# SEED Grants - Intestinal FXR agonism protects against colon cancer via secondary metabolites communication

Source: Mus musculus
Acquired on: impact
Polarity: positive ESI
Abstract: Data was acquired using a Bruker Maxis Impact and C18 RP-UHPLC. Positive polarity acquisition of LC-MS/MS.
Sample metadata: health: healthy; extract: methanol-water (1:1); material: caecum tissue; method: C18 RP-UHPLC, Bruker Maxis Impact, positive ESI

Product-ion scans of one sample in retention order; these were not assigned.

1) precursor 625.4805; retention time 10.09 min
| Product m/z | Relative intensity |
| :--- | :--- |
| 625.4814 | 100 |
| 622.0297 | 96 |
| 623.0334 | 41 |
| 233.1494 | 16 |
| 332.2300 | 15 |
| 540.0073 | 10 |
| 623.4625 | 7 |
| 541.0094 | 6 |
| 477.9884 | 6 |
| 333.2371 | 6 |
| 261.1435 | 5 |
| 413.9757 | 5 |
| 558.0154 | 5 |
| 275.1609 | 5 |
| 219.1369 | 5 |
| 189.1237 | 5 |
| 475.9920 | 4 |
| 259.2029 | 4 |

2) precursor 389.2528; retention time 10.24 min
| Product m/z | Relative intensity |
| :--- | :--- |
| 389.2479 | 100 |
| 387.2347 | 15 |
| 387.2719 | 12 |
| 163.0863 | 7 |
| 135.0791 | 7 |
| 234.9309 | 6 |
| 220.0717 | 6 |
| 226.0374 | 6 |
| 165.1262 | 6 |
| 372.1307 | 5 |
| 223.0986 | 5 |
| 131.0802 | 5 |
| 225.0503 | 5 |

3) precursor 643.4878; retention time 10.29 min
| Product m/z | Relative intensity |
| :--- | :--- |
| 643.4861 | 100 |
| 641.4941 | 17 |
| 97.1025 | 10 |
| 291.2340 | 10 |
| 641.4529 | 10 |
| 159.1138 | 9 |
| 288.9864 | 8 |
| 286.1562 | 8 |
| 494.4059 | 8 |
| 217.0765 | 8 |
| 379.3474 | 8 |
| 478.2500 | 7 |
| 155.1044 | 7 |
| 640.5091 | 7 |
| 211.1350 | 7 |
| 333.2408 | 7 |
| 149.0908 | 7 |
| 341.0103 | 7 |

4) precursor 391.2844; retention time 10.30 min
| Product m/z | Relative intensity |
| :--- | :--- |
| 389.2519 | 100 |
| 159.1161 | 9 |
| 219.1694 | 8 |
| 222.0738 | 7 |
| 155.0875 | 7 |
| 291.0388 | 6 |
| 304.2831 | 6 |
| 183.1199 | 6 |
| 174.0685 | 6 |
| 195.1419 | 6 |
| 215.1516 | 5 |
| 359.1328 | 5 |
| 224.0156 | 5 |
| 269.9367 | 5 |
| 135.1168 | 5 |
| 105.1059 | 5 |
| 227.0280 | 5 |
| 132.0808 | 5 |

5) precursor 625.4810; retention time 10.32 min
| Product m/z | Relative intensity |
| :--- | :--- |
| 622.0295 | 100 |
| 623.0305 | 55 |
| 625.4805 | 34 |
| 540.0107 | 7 |
| 541.0058 | 6 |
| 477.9904 | 5 |
| 393.9690 | 5 |
| 331.9541 | 5 |
| 558.0189 | 4 |
| 589.5149 | 3 |
| 415.9706 | 3 |
| 145.1005 | 2 |
| 259.2411 | 2 |

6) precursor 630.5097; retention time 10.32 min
| Product m/z | Relative intensity |
| :--- | :--- |
| 628.5015 | 100 |
| 627.5004 | 84 |
| 630.5141 | 77 |
| 333.2327 | 14 |
| 225.0379 | 13 |
| 173.1309 | 9 |
| 292.1612 | 8 |
| 185.0153 | 8 |
| 530.3835 | 8 |
| 187.0649 | 8 |
| 308.9976 | 8 |
| 503.3073 | 8 |
| 318.2567 | 7 |
| 268.1985 | 7 |
| 181.0962 | 7 |
| 355.0769 | 7 |
| 474.3180 | 7 |
| 291.9219 | 7 |

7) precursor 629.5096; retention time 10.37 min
| Product m/z | Relative intensity |
| :--- | :--- |
| 627.4959 | 100 |
| 629.5128 | 86 |
| 626.4887 | 16 |
| 332.2358 | 6 |
| 176.0620 | 5 |
| 593.4564 | 5 |
| 359.0243 | 5 |
| 333.2409 | 4 |
| 189.1154 | 4 |
| 255.0760 | 3 |
| 189.0716 | 3 |
| 263.0670 | 3 |
| 315.0761 | 3 |
| 366.2413 | 3 |
| 276.1635 | 3 |
| 485.1255 | 3 |
| 303.0246 | 3 |
| 190.1371 | 3 |

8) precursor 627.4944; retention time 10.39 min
| Product m/z | Relative intensity |
| :--- | :--- |
| 627.4979 | 100 |
| 625.4761 | 42 |
| 330.2166 | 8 |
| 624.0333 | 4 |
| 305.0117 | 4 |
| 233.1467 | 4 |
| 333.2379 | 4 |
| 285.0048 | 4 |
| 332.2475 | 4 |
| 405.3736 | 3 |
| 165.1696 | 3 |
| 625.2827 | 3 |
| 217.1139 | 3 |
| 175.1522 | 3 |
| 107.0835 | 3 |
| 189.1347 | 3 |
| 331.2146 | 3 |
| 242.9423 | 3 |

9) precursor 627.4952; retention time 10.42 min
| Product m/z | Relative intensity |
| :--- | :--- |
| 627.4949 | 100 |
| 625.4795 | 39 |
| 332.2304 | 7 |
| 331.2173 | 6 |
| 334.2394 | 4 |
| 330.2160 | 4 |
| 361.2848 | 3 |
| 109.1071 | 3 |
| 233.1502 | 3 |
| 322.2833 | 3 |
| 334.2717 | 3 |
| 624.0526 | 3 |
| 193.1962 | 3 |
| 245.2204 | 3 |
| 589.5230 | 3 |
| 151.1113 | 3 |
| 161.1315 | 3 |
| 568.4448 | 2 |

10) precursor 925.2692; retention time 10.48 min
| Product m/z | Relative intensity |
| :--- | :--- |
| 355.0689 | 100 |
| 359.0316 | 61 |
| 356.0737 | 40 |
| 299.0647 | 37 |
| 429.0865 | 30 |
| 223.0611 | 24 |
| 371.1039 | 22 |
| 297.0823 | 16 |
| 301.0628 | 15 |
| 225.0457 | 15 |
| 431.0893 | 14 |
| 923.0155 | 14 |
| 167.0581 | 12 |
| 430.0864 | 12 |
| 281.0482 | 10 |
| 923.6454 | 10 |
| 445.1229 | 10 |
| 357.0633 | 9 |

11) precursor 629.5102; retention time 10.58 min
| Product m/z | Relative intensity |
| :--- | :--- |
| 629.5106 | 100 |
| 627.4967 | 53 |
| 299.0567 | 4 |
| 355.0685 | 4 |
| 158.9605 | 4 |
| 191.0814 | 3 |
| 261.1350 | 3 |
| 233.0784 | 3 |
| 390.3932 | 3 |
| 627.5812 | 3 |
| 373.0749 | 2 |
| 527.4114 | 2 |
| 173.0794 | 2 |
| 612.4469 | 2 |
| 440.8123 | 2 |
| 435.8402 | 2 |
| 265.1138 | 2 |
| 264.2046 | 2 |

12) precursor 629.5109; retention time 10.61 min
| Product m/z | Relative intensity |
| :--- | :--- |
| 629.5107 | 100 |
| 627.4947 | 39 |
| 355.0638 | 6 |
| 303.0142 | 5 |
| 175.0338 | 3 |
| 400.4041 | 3 |
| 219.2113 | 3 |
| 433.0575 | 3 |
| 268.1353 | 3 |
| 223.0726 | 3 |
| 268.9962 | 3 |
| 277.0579 | 3 |
| 299.0788 | 2 |
| 371.2538 | 2 |
| 626.3705 | 2 |
| 230.1252 | 2 |
| 223.0984 | 2 |
| 264.2603 | 2 |
